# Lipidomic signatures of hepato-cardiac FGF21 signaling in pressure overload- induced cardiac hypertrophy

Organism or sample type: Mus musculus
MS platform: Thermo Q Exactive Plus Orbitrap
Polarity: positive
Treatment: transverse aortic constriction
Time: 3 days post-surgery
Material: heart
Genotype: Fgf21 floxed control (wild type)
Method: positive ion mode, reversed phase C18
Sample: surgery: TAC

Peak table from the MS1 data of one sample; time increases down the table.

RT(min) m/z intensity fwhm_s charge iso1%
1.49 532.3373 9.0e4 6 - -
1.51 414.3573 3.6e5 11 1 27
1.51 486.3942 1.6e5 4 - -
1.51 420.3316 1.1e5 4 - -
1.51 323.2400 7.5e4 3 - -
1.51 280.2631 7.2e4 6 - -
1.52 438.2978 7.7e5 5 1 23
1.54 708.9536 3.8e5 5 2 84
1.54 356.3520 1.7e5 5 1 19
1.54 286.3099 1.7e5 15 1 20
1.54 702.4791 1.6e5 5 1 43
1.54 394.3523 1.0e5 25 - -
1.56 476.3140 3.5e5 5 1 28
1.56 508.3764 1.1e5 5 1 22
1.56 289.2522 8.0e4 4 - -
1.56 191.1793 6.2e4 6 - -
1.56 504.3449 6.2e4 4 - -
1.57 468.3087 8.3e4 5 - -
1.59 440.3733 1.0e5 8 - -
1.60 464.3136 3.5e5 5 1 24
1.60 227.2059 6.5e4 39 - -
1.61 658.4528 1.9e5 5 1 40
1.61 650.4393 1.0e5 8 1 36
1.61 354.3363 8.3e4 7 - -
1.64 421.4151 6.1e4 3 - -
1.65 710.4430 2.0e5 5 3 135
1.65 432.2874 1.6e5 4 1 26
1.65 533.3346 1.3e5 5 - -
1.66 533.0838 8.1e4 5 2 94
1.66 1065.1607 6.7e4 6 2 127
1.66 240.1802 6.3e4 131 - -
1.69 614.4266 1.9e5 5 1 37
1.71 300.2893 3.8e5 5 1 19
1.71 672.5257 7.6e4 5 1 42
1.71 624.3872 6.8e4 5 - -
1.72 382.3676 1.2e5 4 - -
1.73 312.3618 2.5e5 4 1 20
1.73 646.4160 6.6e4 13 - -
1.75 628.4985 1.2e5 4 - -
1.75 774.5934 6.6e4 3 - -
